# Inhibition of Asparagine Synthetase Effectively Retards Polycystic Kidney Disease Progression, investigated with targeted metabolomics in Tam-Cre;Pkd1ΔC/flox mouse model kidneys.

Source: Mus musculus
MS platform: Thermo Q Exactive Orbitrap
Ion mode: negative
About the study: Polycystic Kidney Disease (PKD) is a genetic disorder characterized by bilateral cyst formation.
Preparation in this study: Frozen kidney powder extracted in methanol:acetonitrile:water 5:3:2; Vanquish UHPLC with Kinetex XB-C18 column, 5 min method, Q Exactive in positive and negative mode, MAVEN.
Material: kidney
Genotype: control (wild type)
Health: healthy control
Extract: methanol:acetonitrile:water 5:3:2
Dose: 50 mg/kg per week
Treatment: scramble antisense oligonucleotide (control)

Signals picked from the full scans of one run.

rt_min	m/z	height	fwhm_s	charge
0.60	267.072	1.5e6	2	1
0.60	163.061	1.4e6	1	-
0.60	176.056	1.1e6	2	-
0.60	171.041	8.6e5	3	-
0.60	244.976	8.3e5	2	-
0.61	146.046	2.0e7	2	1
0.61	132.030	6.2e6	2	1
0.61	229.012	1.1e6	2	1
0.61	195.051	6.0e7	2	1
0.61	165.040	1.5e7	2	1
0.61	135.030	1.0e7	2	1
0.61	286.060	5.6e6	2	1
0.61	132.946	2.1e6	2	-
0.61	189.040	1.4e6	1	-
0.61	323.029	1.1e6	2	-
0.61	131.035	1.0e6	3	-
0.61	381.013	9.5e5	2	-
0.61	262.057	7.9e5	2	1
0.61	175.025	3.3e7	2	1
0.61	179.056	1.2e7	2	1
0.61	149.046	1.1e7	2	1
0.61	124.991	9.2e6	2	1
0.61	246.992	8.1e6	2	1
0.61	308.099	2.8e6	2	1
0.61	103.015	2.6e6	2	-
0.61	177.040	2.2e6	2	1
0.61	119.035	2.2e6	2	-
0.61	274.003	2.1e6	1	-
0.61	187.042	2.1e6	1	-
0.61	78.919	1.3e6	2	-
0.61	115.004	1.1e6	2	-
0.61	321.050	1.0e6	2	-
0.61	75.009	8.9e5	5	-
0.61	293.069	8.0e5	2	-
0.62	230.997	1.9e7	2	1
0.62	231.992	5.0e6	1	-
0.62	163.061	2.6e6	1	1
0.62	80.917	1.3e6	2	-
0.62	380.062	1.2e6	1	-
0.62	362.051	1.0e6	1	-
0.62	141.965	1.0e6	2	-
0.62	89.024	7.8e7	2	1
0.62	168.043	8.8e6	2	1
0.62	218.035	7.1e6	2	1
0.62	365.018	6.0e6	1	1
0.62	128.035	3.5e6	2	1
0.62	140.012	3.5e6	2	-
0.62	347.040	3.1e6	1	1
0.62	187.072	2.2e6	1	-
0.62	300.040	1.8e6	2	1
0.62	78.959	1.7e6	3	-
0.62	144.030	1.7e6	2	-
0.62	173.057	1.5e6	2	1
0.62	287.052	1.2e6	2	1
0.62	190.072	1.0e6	2	-
0.62	323.078	1.0e6	1	-
0.62	229.002	8.7e5	1	-
0.62	158.046	8.5e5	2	-
0.62	152.002	8.5e5	1	-
0.63	189.040	1.0e7	1	1
0.63	134.895	9.5e6	3	-
0.63	306.077	5.6e6	1	1
0.63	136.892	3.0e6	3	-
0.63	204.088	1.4e6	1	-
0.63	87.009	1.4e6	3	-
0.63	303.062	1.0e6	2	-
0.63	135.895	1.0e6	2	-
0.63	371.098	3.3e6	1	1
0.63	103.040	2.1e6	1	-
0.63	160.062	1.5e6	2	-
0.63	228.064	1.5e6	2	-
0.64	258.992	1.3e7	1	1
0.64	477.125	2.6e6	1	1
0.64	124.007	1.5e6	1	-
0.64	254.982	9.0e7	1	1
0.64	261.007	5.7e7	1	1
0.64	167.021	8.1e6	1	-
0.64	166.018	5.9e6	1	-
0.64	214.049	4.9e6	2	1
0.64	277.002	1.6e6	1	-
0.64	216.099	1.1e6	1	-
0.64	444.074	1.0e6	2	-
0.65	386.022	2.8e6	1	-
0.65	518.110	1.5e6	1	-
0.65	292.072	1.4e6	1	-
0.65	174.077	9.1e5	1	1
0.65	196.028	8.2e5	1	-
0.65	239.077	7.6e6	2	1
0.65	242.080	4.8e6	2	1
0.65	239.092	3.4e6	1	-
0.65	104.035	2.7e6	2	-
0.65	74.025	2.5e6	2	-
0.65	131.046	1.9e6	2	-
0.65	270.008	1.5e6	1	-
0.65	148.973	1.2e6	1	-
0.65	288.018	8.3e5	1	-
0.66	346.056	1.7e7	1	1
0.66	191.020	1.3e7	1	1
0.66	316.117	9.5e6	1	1
0.66	381.110	8.8e6	1	1
0.66	145.062	6.6e6	2	1
0.66	302.101	5.0e6	1	1
0.66	242.997	4.3e6	1	-
0.66	249.022	3.9e6	1	-
0.66	225.062	3.8e6	2	1
0.66	285.062	3.8e6	1	-
0.66	471.071	3.5e6	1	-
0.66	174.088	2.1e6	1	-
0.66	174.077	2.1e6	1	1
0.66	355.067	1.6e6	1	1
0.66	175.061	1.2e6	1	-
0.66	506.125	1.1e6	1	-
0.66	230.103	1.1e6	1	-
0.66	305.034	9.6e5	1	-
0.66	173.068	9.0e5	1	-
0.66	402.165	8.7e5	1	-
0.66	375.154	8.6e5	1	-
0.66	359.098	8.5e5	1	-
0.66	665.215	8.2e5	1	-
0.66	222.044	8.1e5	1	-
0.66	273.007	2.6e7	1	1
0.66	179.056	1.8e7	2	1
0.66	215.033	8.3e6	2	1
0.66	118.051	5.5e6	2	1
0.66	181.072	4.6e6	1	1
0.66	260.023	4.4e6	1	1
0.66	662.102	3.0e6	1	1
0.66	172.062	3.0e6	1	-
0.66	298.114	2.4e6	1	1
0.66	119.035	2.1e6	1	-
0.66	161.046	2.1e6	1	-
0.66	113.024	1.9e6	1	-
0.66	71.014	1.8e6	1	-
0.66	202.072	1.8e6	1	-
0.66	271.094	1.8e6	1	-
0.66	101.024	1.6e6	1	-
0.66	304.071	1.6e6	1	-
0.66	220.976	1.5e6	1	-
0.66	628.176	1.4e6	1	-
0.66	143.035	1.2e6	1	-
0.66	217.048	1.2e6	1	-
0.66	325.125	1.2e6	1	-
0.66	268.104	1.1e6	2	-
0.66	292.086	9.7e5	1	-
0.66	269.088	8.4e5	1	-
0.66	284.099	8.1e5	2	-
0.66	124.007	3.4e7	1	1
0.66	88.040	6.3e6	2	1
0.66	253.093	3.3e6	1	-
0.66	193.072	2.3e6	1	-
0.66	151.061	2.2e6	1	-
0.66	563.183	1.1e6	1	1
0.66	466.124	1.1e6	2	1
0.66	317.051	1.1e6	1	-
0.66	503.162	8.3e5	1	-
0.67	275.023	5.5e6	1	1
0.67	215.104	3.3e6	1	-
0.67	195.033	3.1e6	1	-
0.67	147.066	1.9e6	1	-
0.67	312.076	1.7e6	1	-
0.67	341.109	1.7e6	1	-
0.67	169.062	1.4e6	1	-
0.67	265.119	1.1e6	1	-
0.67	162.023	9.8e5	2	-
0.67	401.130	9.2e5	2	-
0.67	167.046	8.3e5	1	-
0.67	157.037	3.9e7	1	1
0.67	245.012	2.6e7	1	1
0.67	154.062	1.1e7	1	-
0.67	114.056	4.0e6	1	-
0.67	239.040	3.2e6	1	-
0.67	177.023	1.8e6	1	-
0.67	225.024	1.7e6	1	-
0.67	114.031	1.7e6	1	-
0.67	203.104	1.3e6	1	-
0.67	269.126	1.0e6	1	-
0.67	117.056	1.0e6	1	-
0.67	97.004	7.9e5	1	-
0.67	216.088	7.9e5	1	-
0.68	218.103	1.0e7	1	-
0.68	68.996	8.8e6	1	-
0.68	249.007	3.8e6	1	-
0.68	301.057	2.9e6	1	-
0.68	188.093	1.6e6	2	-
0.68	315.072	1.5e6	1	-
0.68	181.037	1.2e6	1	-
0.68	209.067	9.8e5	2	-
0.68	161.082	8.7e5	1	-
0.68	186.077	8.5e5	1	-
0.68	217.119	7.9e5	1	-
0.68	212.002	6.7e7	1	1
0.68	178.051	5.6e7	1	-
0.68	172.991	5.2e7	1	1
0.68	182.046	3.1e7	1	1
0.68	199.997	2.8e7	1	2
0.68	130.087	1.6e7	1	1
0.68	243.062	1.3e7	1	-
0.68	180.067	1.0e7	1	-
0.68	187.007	1.0e7	1	-
0.68	116.072	9.6e6	1	1
0.68	203.997	7.0e6	1	-
0.68	283.082	6.1e6	1	-
0.68	447.093	6.1e6	1	1
0.68	158.082	4.6e6	1	-
0.68	269.067	3.9e6	1	-
0.68	417.119	2.8e6	1	1
0.68	215.002	2.7e6	1	-
0.68	200.995	2.4e6	1	-
0.68	112.052	2.4e6	1	-
0.68	194.046	2.3e6	1	-
0.68	207.994	2.3e6	1	-
0.68	263.023	2.3e6	1	-
0.68	217.018	2.3e6	1	-
0.68	387.166	1.9e6	1	1
0.68	223.082	1.8e6	2	-
0.68	356.099	1.8e6	1	-
0.68	267.074	1.7e6	1	-
0.68	214.984	1.6e6	1	-
0.68	181.051	1.5e6	1	-
0.68	217.108	1.4e6	1	-
0.68	443.167	1.4e6	1	-
0.68	295.130	1.4e6	1	-
0.68	431.098	1.2e6	1	-
0.68	222.098	1.2e6	1	-
0.68	206.997	1.2e6	1	-
0.68	129.056	1.2e6	1	-
0.68	129.019	1.1e6	1	-
0.68	153.019	1.1e6	2	-
0.68	111.020	1.1e6	1	-
0.68	163.061	1.1e6	2	-
0.68	266.062	1.0e6	1	-
0.68	205.978	1.0e6	1	-
0.68	337.039	1.0e6	1	-
0.68	351.018	1.0e6	1	-
0.68	202.029	1.0e6	1	-
0.68	144.067	9.7e5	1	-
0.68	172.098	8.9e5	1	-
0.68	429.083	8.7e5	1	-
0.68	173.987	8.4e5	1	-
0.69	198.075	4.8e6	1	1
0.69	260.054	4.1e6	1	1
0.69	321.043	1.9e6	2	1
0.69	294.094	1.7e6	1	-
0.69	274.070	1.3e6	1	-
0.69	246.038	1.2e6	1	-
0.69	311.135	1.2e6	1	-
0.69	376.097	1.1e6	1	-
0.69	262.070	1.0e6	1	-
0.69	194.989	9.8e5	1	-
0.69	326.111	8.4e5	1	-
0.69	184.059	8.1e5	1	-
0.69	141.017	5.1e7	1	-
0.69	246.075	1.7e6	1	-
0.69	203.082	1.2e6	4	-
0.70	305.023	1.6e7	6	1
0.70	127.001	1.4e7	1	-
0.70	387.026	1.3e7	5	1
0.70	469.029	8.0e6	3	1
0.70	373.010	6.1e6	5	1
0.70	537.017	3.4e6	2	-
0.70	179.056	1.9e6	2	-
0.70	619.020	1.9e6	2	1
0.70	715.039	1.7e6	2	1
0.70	701.023	1.5e6	2	1
0.70	358.995	1.2e6	3	-
0.70	181.072	1.1e6	2	-
0.70	440.998	9.6e5	2	1
0.70	523.001	9.3e5	2	-
0.70	551.032	5.2e6	2	1
0.70	455.014	4.0e6	3	1
0.70	633.035	2.8e6	2	1
0.70	157.037	2.1e6	1	-
0.70	276.992	1.1e6	5	-
0.70	223.020	8.8e6	2	1
0.70	291.007	6.0e6	6	1
0.70	716.997	8.1e5	4	-
0.71	127.001	1.4e7	3	1
0.71	649.009	2.1e6	5	1
0.71	112.986	1.9e6	4	-
0.71	731.013	1.2e6	3	1
0.71	552.991	1.8e6	5	1
0.72	634.994	1.3e6	5	-
0.72	279.092	8.9e5	5	1
0.72	141.017	6.4e7	6	-
0.72	157.037	2.1e6	2	-
0.72	145.098	1.2e6	5	-
0.73	89.024	8.0e5	2	-
0.74	142.975	9.0e5	3	-
0.76	263.097	2.3e6	3	1
0.76	238.994	1.0e6	5	-
0.76	403.000	5.9e6	5	1
0.76	320.997	4.9e6	5	1
0.76	485.003	4.1e6	5	1
0.76	142.020	2.7e6	6	-
0.76	388.984	2.3e6	5	1
0.76	209.004	2.2e6	6	1
0.76	470.988	1.9e6	5	1
0.76	227.101	1.8e6	5	1
0.76	173.104	1.5e6	7	-
0.76	582.980	1.5e6	5	1
0.76	664.983	1.2e6	5	1
0.76	181.009	1.1e6	4	-
0.76	360.989	8.7e5	4	1
0.76	213.086	7.8e5	5	1
0.77	567.006	3.1e6	5	1
0.77	500.977	1.6e6	5	1
0.77	306.981	1.4e6	5	-
0.77	99.006	1.4e6	2	-
0.77	345.016	1.1e6	6	-
0.77	263.013	1.1e6	4	1
0.77	418.974	1.7e6	5	-
0.77	112.986	1.5e6	2	-
0.78	156.991	5.0e6	5	1
0.78	142.975	1.2e6	2	-
0.79	99.006	1.3e6	3	-
0.80	145.963	1.9e6	2	-
0.83	116.929	1.1e6	3	-
0.87	130.087	5.3e6	1	1
0.87	180.067	2.9e6	1	1
0.87	151.026	8.7e5	2	1
0.88	130.087	7.1e6	1	-
0.89	145.963	1.9e6	5	-
0.92	145.963	1.8e6	2	-
0.92	116.929	1.4e6	5	-
0.94	145.963	1.8e6	1	-
0.96	83.025	9.0e5	8	-
0.99	116.929	1.4e6	2	-
1.00	145.963	1.9e6	3	-
1.02	145.963	1.8e6	2	-
1.06	83.025	1.2e6	6	-
1.06	145.963	1.9e6	3	-
1.06	116.929	1.5e6	5	-
1.07	83.025	1.2e6	2	1
1.09	116.929	1.5e6	2	-
1.09	235.974	8.3e5	25	-
1.10	145.963	1.9e6	2	-
1.11	178.051	3.4e6	6	-
1.11	234.976	8.6e5	55	-
1.12	83.025	1.2e6	1	-
1.13	178.051	3.7e6	3	1
1.14	83.025	1.1e6	2	-
1.15	145.963	2.0e6	5	-
1.15	164.072	2.2e6	14	1
1.16	83.025	1.2e6	3	-
1.20	83.025	9.1e5	1	-
1.21	145.963	1.9e6	2	1
1.21	83.025	1.1e6	3	-
1.24	188.986	9.2e5	7	-
1.24	182.046	8.4e5	2	1
1.24	116.929	1.5e6	2	-
1.24	83.025	1.0e6	3	-
1.28	83.025	1.0e6	2	-
1.29	116.929	1.4e6	1	-
1.29	145.963	2.0e6	5	-
1.32	235.974	8.2e5	6	-
1.34	188.986	1.6e6	8	-
1.34	201.026	1.1e6	59	-
1.34	235.974	8.1e5	31	-
1.34	83.025	9.4e5	3	-
1.34	145.963	2.0e6	10	-
1.38	83.025	9.5e5	3	-
1.39	116.929	1.5e6	2	-
1.42	83.025	1.0e6	3	-
1.43	116.929	1.6e6	5	-
1.44	83.025	9.6e5	6	-
1.51	116.929	1.5e6	4	-
1.51	192.067	8.7e5	6	-
1.54	145.963	2.0e6	3	-
1.55	83.025	9.2e5	4	-
1.58	145.963	1.9e6	4	-
1.58	172.991	3.0e6	8	1
1.62	83.025	8.8e5	2	-
1.63	145.963	1.9e6	3	-
1.65	116.929	1.3e6	1	-
1.67	116.929	1.4e6	1	-
1.70	83.025	8.7e5	1	-
1.72	116.929	1.4e6	5	-
1.73	83.025	1.1e6	3	-
1.75	429.083	9.7e5	1	1
1.75	199.997	9.5e6	1	2
1.75	231.078	2.2e6	1	1
1.75	200.995	8.0e5	1	-
1.76	212.002	4.7e7	1	1
1.76	203.083	9.9e6	1	1
1.76	261.044	2.9e6	1	1
1.76	431.098	1.3e6	1	1
1.76	215.002	2.7e6	1	1
1.77	447.093	1.1e7	1	1
1.77	243.077	2.4e6	1	-
1.77	245.013	1.3e6	1	-
1.77	445.078	1.3e6	1	1
1.77	387.202	1.0e6	1	1
1.77	83.025	1.0e6	2	-
1.77	417.119	7.4e6	1	1
1.77	204.067	3.0e6	1	-
1.77	116.929	1.5e6	1	-
1.77	153.019	1.2e6	1	-
1.78	263.059	1.5e6	1	-
1.78	268.155	1.3e6	1	-
1.78	178.067	9.4e5	2	2
